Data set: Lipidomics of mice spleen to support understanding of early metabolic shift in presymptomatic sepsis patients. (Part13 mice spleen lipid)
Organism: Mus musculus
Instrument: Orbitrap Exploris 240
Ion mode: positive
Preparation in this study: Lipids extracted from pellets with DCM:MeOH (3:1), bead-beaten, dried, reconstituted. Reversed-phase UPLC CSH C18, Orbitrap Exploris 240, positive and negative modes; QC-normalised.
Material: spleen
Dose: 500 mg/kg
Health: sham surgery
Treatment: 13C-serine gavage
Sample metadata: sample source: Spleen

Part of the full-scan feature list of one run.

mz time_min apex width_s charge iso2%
1056.276 14.66 9.6e5 4 1 106
618.619 14.66 4.2e5 4 1 -
709.718 14.66 4.1e5 4 1 -
473.377 14.66 2.5e5 7 - -
278.893 14.66 2.2e5 27 - -
514.395 14.66 1.8e5 47 - -
543.340 14.66 1.7e5 11 - -
584.473 14.66 1.6e5 67 - -
1484.437 14.67 2.0e6 3 1 -
1443.219 14.67 9.5e5 3 1 87
1442.167 14.67 7.0e5 3 1 -
1463.328 14.67 6.8e5 3 1 -
1443.641 14.67 6.4e5 4 1 -
1483.427 14.67 6.2e5 5 - -
1469.425 14.67 4.1e5 5 - -
1429.370 14.67 3.9e5 3 1 53
1444.097 14.67 3.9e5 3 - -
355.070 14.67 2.3e5 5 - -
1407.369 14.67 1.8e5 3 - -
288.922 14.68 6.9e5 199 - -
1446.637 14.68 4.5e5 3 - -
1409.367 14.68 3.2e5 3 1 -
368.425 14.68 2.7e5 92 - -
1444.708 14.68 2.6e5 3 - -
1428.381 14.68 2.5e5 3 - -
533.280 14.68 1.8e5 384 - -
656.401 14.68 1.6e5 23 - -
1456.415 14.68 1.6e5 3 1 -
1417.277 14.70 9.7e5 32 1 99
846.695 14.70 4.6e5 5 1 23
1412.373 14.70 4.1e5 9 - -
730.537 14.70 2.0e5 6 1 -
565.354 14.70 1.9e5 9 - -
872.710 14.71 2.3e5 9 - -
1360.311 14.72 4.2e5 21 1 29
1357.315 14.74 8.0e5 17 - -
1356.316 14.74 5.6e5 17 - -
1202.409 14.74 4.7e5 3 1 41
1201.410 14.74 3.9e5 3 - -
1413.374 14.74 3.9e5 11 1 103
1200.409 14.74 2.9e5 3 - -
1186.376 14.74 2.2e5 3 1 -
1172.375 14.74 1.9e5 3 1 75
701.527 14.74 1.7e5 8 1 -
967.263 14.75 9.1e5 4 1 52
966.263 14.75 9.0e5 4 - -
997.310 14.75 3.6e5 3 1 52
996.310 14.75 3.4e5 3 - -
1416.278 14.76 7.4e5 37 - -
847.293 14.76 4.7e5 3 1 35
732.541 14.76 2.7e5 5 1 -
607.566 14.77 1.6e6 4 1 12
684.650 14.77 1.4e6 4 1 15
341.305 14.77 9.1e5 4 1 -
670.634 14.77 9.0e5 4 1 11
715.546 14.77 6.7e5 4 1 -
698.666 14.77 5.1e5 4 1 -
625.577 14.77 4.9e5 4 1 -
846.293 14.77 4.8e5 5 - -
1472.337 14.77 4.2e5 11 1 -
1288.103 14.77 3.9e5 3 1 40
705.517 14.77 2.8e5 5 1 -
777.516 14.77 2.0e5 3 - -
1309.387 14.78 2.5e5 3 1 62
1041.245 14.78 1.8e5 4 1 -
1148.328 14.80 2.9e5 3 - -
688.640 14.83 2.2e5 4 - -
1369.184 14.84 1.2e6 4 1 87
1368.183 14.84 8.8e5 4 - -
1304.423 14.84 7.7e5 3 1 107
1290.419 14.84 7.2e5 3 1 -
1327.321 14.84 6.8e5 6 - -
1303.420 14.84 4.2e5 3 - -
1236.321 14.84 2.1e5 5 - -
1289.404 14.84 1.9e5 3 - -
1424.246 14.85 5.1e5 4 1 -
634.648 14.85 4.4e5 6 1 -
1250.234 14.85 4.1e5 4 1 89
1160.184 14.85 4.0e5 4 1 66
1159.183 14.85 3.2e5 4 - -
1249.234 14.85 3.1e5 4 - -
802.388 14.85 2.8e5 4 - -
707.739 14.85 2.8e5 3 - -
1263.586 14.85 2.6e5 3 - -
1263.548 14.85 2.3e5 3 - -
908.791 14.85 2.2e5 11 1 -
1311.302 14.85 2.2e5 5 1 41
638.692 14.85 1.7e5 4 - -
1429.352 14.85 1.7e5 4 1 84
1458.232 14.86 1.7e6 11 1 -
997.310 14.86 2.0e5 3 1 -
1204.348 14.87 2.3e5 4 1 -
1278.332 14.88 7.6e5 4 1 -
1036.341 14.88 3.8e5 4 1 95
1334.396 14.88 3.0e5 3 1 -
684.614 14.89 3.9e5 17 1 -
689.569 14.89 1.9e5 13 - -
723.734 14.90 1.2e6 4 1 20
632.634 14.90 1.1e6 4 1 -
688.601 14.90 3.7e5 4 1 24
709.720 14.90 2.3e5 4 1 -
1158.361 14.91 1.9e5 3 1 93
965.339 14.93 1.0e6 3 1 49
964.338 14.93 1.0e6 3 - -
918.299 14.93 1.7e5 4 - -
920.296 14.93 1.6e5 3 - -
738.550 14.94 1.2e6 23 1 16
732.617 14.94 1.0e6 7 1 16
800.716 14.94 6.6e5 7 1 18
786.701 14.94 4.6e5 7 1 -
828.651 14.94 2.3e5 3 1 -
1420.167 14.94 2.0e5 3 1 -
1364.279 14.95 1.2e6 4 1 -
788.678 14.95 5.3e5 7 1 20
753.546 14.95 4.6e5 7 1 29
757.649 14.95 3.3e5 7 - -
1147.327 14.96 8.3e5 4 1 57
1202.389 14.96 1.7e5 3 1 82
813.658 14.97 1.7e6 4 - -
833.583 14.97 1.0e6 4 1 21
1146.326 14.97 6.7e5 5 - -
816.603 14.97 3.2e5 4 - -
1398.266 14.98 9.6e5 16 1 -
794.621 14.98 2.2e5 4 - -
1338.301 14.98 1.7e5 5 - -
1455.330 14.99 4.4e5 18 1 93
1274.429 14.99 2.9e5 3 1 98
1383.400 15.00 1.6e5 3 1 -
1454.329 15.04 3.4e5 18 - -
620.707 15.04 1.9e5 4 1 -
953.763 15.04 1.7e5 3 2 -
1082.383 15.05 1.9e6 3 1 90
1040.282 15.05 5.5e5 3 1 77
652.661 15.06 4.0e5 5 1 -
1296.349 15.06 2.6e5 11 1 -
1364.437 15.07 4.7e5 4 1 -
1378.444 15.07 4.1e5 5 1 -
839.670 15.08 3.6e5 4 - -
838.671 15.08 3.0e5 5 - -
1377.438 15.08 2.4e5 3 - -
805.236 15.08 2.2e5 3 2 -
1338.307 15.09 4.7e5 11 1 107
920.311 15.09 3.4e5 4 - -
921.313 15.09 3.3e5 3 1 65
696.686 15.09 1.6e5 4 - -
1279.367 15.11 2.0e5 3 1 96
853.681 15.11 1.8e5 4 - -
777.235 15.11 1.7e5 10 - -
875.652 15.11 1.7e5 14 - -
1306.311 15.11 1.7e5 10 - -
1353.344 15.12 5.7e5 3 1 94
1352.344 15.12 4.2e5 3 - -
1409.415 15.12 1.9e5 3 - -
1248.249 15.14 7.8e5 7 1 -
1414.976 15.14 1.6e5 4 1 49
1491.008 15.16 5.0e5 5 1 47
1440.991 15.17 1.1e6 5 1 40
1111.361 15.17 3.9e5 4 1 63
1110.360 15.17 3.3e5 4 - -
1445.945 15.18 2.5e5 5 1 53
1491.316 15.18 1.9e5 34 - -
1038.357 15.21 7.4e5 3 1 84
757.649 15.21 3.8e5 6 - -
936.822 15.21 2.0e5 8 1 -
1348.447 15.21 1.7e5 3 1 -
1292.385 15.22 1.6e6 3 1 -
1471.960 15.22 7.4e5 5 1 45
1449.979 15.22 5.2e5 3 1 32
670.635 15.22 3.3e5 3 1 -
1493.936 15.22 2.3e5 4 1 -
691.564 15.22 1.7e5 3 - -
1299.373 15.22 1.7e5 3 - -
675.591 15.23 4.2e5 3 1 -
841.246 15.25 6.2e5 3 2 -
1356.310 15.26 2.1e5 9 - -
906.850 15.27 1.9e5 9 1 29
1466.492 15.28 2.1e6 4 1 -
1452.460 15.28 5.7e5 3 1 109
1493.022 15.28 5.6e5 4 1 39
1439.457 15.28 4.5e5 4 1 71
1438.457 15.28 3.2e5 3 - -
1451.457 15.28 3.0e5 3 - -
1489.318 15.28 2.1e5 32 1 -
1433.358 15.28 1.7e5 3 1 -
1189.285 15.28 1.7e5 6 1 67
1156.402 15.30 1.3e6 3 1 -
1115.300 15.31 3.1e5 3 1 81
1114.300 15.31 2.6e5 3 - -
712.645 15.32 3.4e5 12 1 -
768.708 15.32 1.8e5 15 1 -
1427.370 15.33 3.1e5 3 1 94
1426.369 15.33 1.9e5 3 - -
717.600 15.33 1.9e5 14 1 -
1027.784 15.35 2.6e5 4 2 -
994.330 15.37 2.0e5 5 1 97
1443.006 15.41 4.6e5 6 1 40
765.094 15.41 2.1e5 3 2 -
870.696 15.41 1.8e5 3 1 -
1128.316 15.42 1.5e6 3 1 -
878.256 15.42 1.4e6 3 - -
1366.404 15.42 8.5e5 4 1 -
1184.378 15.42 2.3e5 3 1 -
1423.467 15.42 1.6e5 3 1 87
1451.996 15.44 2.4e5 5 1 40
1473.975 15.45 5.3e5 5 1 45
1113.376 15.45 4.2e5 4 1 66
1112.376 15.45 3.7e5 3 - -
756.702 15.46 3.0e5 4 1 -
1495.037 15.48 5.0e5 5 1 33
623.002 15.48 4.6e5 4 2 -
1488.319 15.48 1.7e5 33 - -
1230.421 15.53 8.7e5 3 1 109
961.818 15.58 5.1e5 4 1 22
481.413 15.58 3.3e5 4 2 -
1441.423 15.61 6.8e5 4 1 88
1440.422 15.61 4.2e5 4 - -
1068.349 15.61 1.8e5 4 1 96
934.881 15.62 1.6e5 7 1 -
488.301 15.63 2.1e5 5 - -
1259.399 15.64 2.7e5 3 1 68
1202.334 15.65 1.0e6 3 1 -
1471.037 15.65 7.1e5 5 1 43
1258.397 15.65 2.1e5 4 - -
1445.022 15.65 2.0e5 7 1 39
1475.991 15.66 1.8e5 5 1 49
1186.394 15.68 2.3e5 3 1 103
885.674 15.69 1.7e6 4 1 25
922.766 15.69 1.1e6 4 1 24
908.749 15.69 1.0e6 4 1 22
901.647 15.69 8.7e5 4 1 26
863.691 15.69 2.8e5 4 1 -
1497.052 15.69 1.9e5 5 1 35
921.744 15.69 1.8e5 3 - -
740.676 15.71 4.1e5 7 1 -
796.740 15.71 2.0e5 9 1 -
745.628 15.72 2.0e5 5 1 -
778.611 15.72 2.0e5 3 2 -
1304.440 15.73 7.4e5 4 1 -
792.707 15.76 2.1e5 10 1 -
818.724 15.79 2.2e5 8 1 25
637.017 15.81 3.8e5 4 2 -
844.739 15.83 4.0e5 7 1 24
849.694 15.83 2.3e5 7 1 -
1276.353 15.85 8.2e5 4 1 -
871.758 15.85 4.1e5 7 1 14
891.685 15.85 2.6e5 7 1 27
1332.418 15.85 1.9e5 3 1 -
875.709 15.87 3.9e5 7 1 -
1261.412 15.88 1.6e5 3 1 78
896.770 15.89 1.2e6 5 1 -
901.726 15.89 6.5e5 5 1 48
917.701 15.89 4.5e5 5 1 55
938.817 15.89 2.4e5 5 1 -
1175.820 15.89 1.8e5 3 2 -
870.754 15.90 7.8e5 7 - -
952.833 15.90 3.9e5 5 1 -
924.800 15.90 1.8e5 5 1 -
912.800 15.90 1.7e5 7 - -
754.692 15.90 1.7e5 10 - -
728.659 15.91 2.1e6 9 1 14
721.553 15.91 1.6e6 9 1 18
683.601 15.91 1.1e6 9 1 12
926.815 15.91 3.3e5 7 1 -
742.675 15.92 2.1e6 9 1 16
1378.458 15.92 3.8e5 4 1 -
741.652 15.92 2.7e5 4 - -
726.643 15.92 2.3e5 6 1 -
920.769 15.92 1.8e5 5 1 -
989.848 15.93 4.9e5 3 1 21
495.428 15.94 4.0e5 4 2 -
862.771 15.97 1.8e5 3 2 -
954.833 15.98 2.3e5 13 - -
904.731 15.98 1.9e5 7 - -
825.770 15.99 3.2e5 9 1 -
898.772 16.00 6.1e5 12 - -
1350.372 16.04 5.9e5 4 1 -
824.768 16.05 3.6e5 10 - -
922.786 16.05 3.1e5 5 1 -
1406.437 16.05 2.0e5 3 1 108
897.774 16.05 1.7e5 5 - -
794.723 16.06 6.3e5 6 1 29
768.708 16.06 5.8e5 7 1 -
799.678 16.06 3.4e5 6 1 -
850.785 16.06 3.2e5 5 1 23
815.652 16.06 1.8e5 5 1 -
927.742 16.06 1.8e5 4 1 -
901.726 16.06 1.7e5 4 - -
1453.478 16.09 3.8e5 3 1 79
1452.477 16.09 2.6e5 3 - -
820.739 16.10 1.7e6 5 1 18
825.695 16.10 8.2e5 5 1 16
876.801 16.10 7.2e5 5 1 20
841.668 16.10 4.0e5 5 1 25
862.786 16.10 3.2e5 5 1 -
851.710 16.11 1.9e6 5 1 20
902.817 16.11 1.5e6 5 1 22
867.684 16.12 1.1e6 5 1 24
888.802 16.12 6.6e5 5 1 27
900.280 16.12 5.6e5 3 1 -
875.784 16.12 3.9e5 7 - -
899.279 16.12 2.5e5 2 - -
1250.339 16.12 2.0e5 4 2 -
1063.303 16.13 1.6e6 3 - -
893.700 16.15 2.1e6 4 1 25
914.818 16.15 1.2e6 5 1 24
810.754 16.15 1.7e5 17 - -
954.848 16.16 2.1e6 4 1 26
919.715 16.16 1.4e6 4 1 27
940.833 16.16 9.5e5 4 1 27
926.816 16.16 6.8e5 5 1 -
913.796 16.16 1.9e5 4 - -
939.813 16.16 1.6e5 3 - -
720.539 16.16 1.6e5 21 - -
922.785 16.20 2.2e5 5 1 -
896.770 16.20 1.8e5 3 1 -
1425.392 16.22 7.0e5 4 1 83
1424.391 16.22 4.7e5 4 - -
782.723 16.22 3.9e5 9 1 18
787.678 16.22 2.3e5 9 1 22
1481.455 16.22 1.9e5 4 1 74
1100.312 16.24 1.2e6 3 - -
936.789 16.25 4.9e5 4 2 -
936.289 16.25 2.7e5 3 - -
808.738 16.25 2.1e5 9 1 -
860.770 16.26 2.0e5 5 1 -
931.758 16.31 2.4e5 8 1 -
927.806 16.31 2.1e5 9 - -
982.865 16.31 1.8e5 5 1 -
929.758 16.32 1.7e5 5 - -
898.785 16.33 4.8e5 4 - -
924.801 16.33 3.4e5 8 1 -
1137.322 16.35 9.9e5 3 - -
903.742 16.35 3.7e5 5 - -
764.572 16.35 2.4e5 11 - -
784.576 16.35 2.2e5 3 - -
732.546 16.35 1.9e5 8 - -
396.332 16.35 1.7e5 14 - -
780.573 16.35 1.6e5 7 - -
833.747 16.36 1.2e6 4 - -
870.834 16.36 7.9e5 4 - -
855.813 16.36 6.8e5 3 - -
899.876 16.36 5.7e5 4 1 -
913.892 16.36 5.2e5 4 1 -
849.722 16.36 4.5e5 4 - -
902.741 16.36 3.6e5 3 - -
781.581 16.36 2.7e5 9 - -
919.725 16.36 2.4e5 5 - -
840.125 16.36 1.8e5 12 - -
740.553 16.36 1.7e5 5 - -
884.855 16.38 1.3e6 5 - -
856.818 16.38 6.5e5 5 - -
801.693 16.38 6.4e5 5 1 22
973.297 16.38 2.9e5 3 2 -
843.815 16.38 2.5e5 5 - -
892.712 16.38 2.3e5 4 - -
682.515 16.38 1.9e5 7 - -
704.517 16.38 1.8e5 5 - -
700.427 16.38 1.8e5 7 - -
643.485 16.38 1.6e5 6 - -
796.739 16.39 2.0e6 5 1 14
827.710 16.39 1.4e6 4 1 36
852.800 16.39 1.0e6 5 1 23
864.801 16.39 9.5e5 5 1 -
843.684 16.39 7.0e5 5 1 35
838.787 16.39 3.8e5 5 1 -
203.086 16.39 3.4e5 7 - -
1499.411 16.39 2.6e5 3 - -
710.394 16.39 2.2e5 9 - -
731.536 16.39 2.0e5 9 - -
817.668 16.39 1.9e5 6 - -
638.656 16.39 1.9e5 206 - -
716.521 16.39 1.8e5 9 - -
1498.409 16.39 1.7e5 3 - -
818.671 16.39 1.7e5 5 - -
202.078 16.40 1.6e6 8 1 -
724.537 16.40 2.0e5 4 - -
752.562 16.41 2.2e5 9 - -
915.814 16.42 3.5e5 3 - -
889.799 16.42 2.2e5 4 - -
839.624 16.42 2.1e5 7 - -
947.737 16.42 1.9e5 5 - -
810.602 16.42 1.6e5 15 2 -
921.731 16.43 1.6e6 5 1 30
942.849 16.43 1.6e6 4 1 34
964.712 16.43 1.8e5 9 - -
928.833 16.44 1.0e6 5 1 -
723.535 16.44 2.9e5 5 - -
982.879 16.44 2.2e5 5 1 -
694.521 16.44 1.8e5 11 - -
926.816 16.45 4.4e5 4 1 -
1174.331 16.46 5.7e5 3 2 -
1010.807 16.50 4.4e5 3 2 -
1010.307 16.50 2.1e5 3 - -
816.713 16.51 1.8e5 9 - -
810.755 16.53 5.7e5 8 1 19
1128.990 16.53 4.6e5 4 1 36
866.817 16.53 3.6e5 9 1 22
862.786 16.53 2.7e5 6 1 -
836.770 16.54 3.3e5 6 1 -
815.710 16.54 3.1e5 8 - -
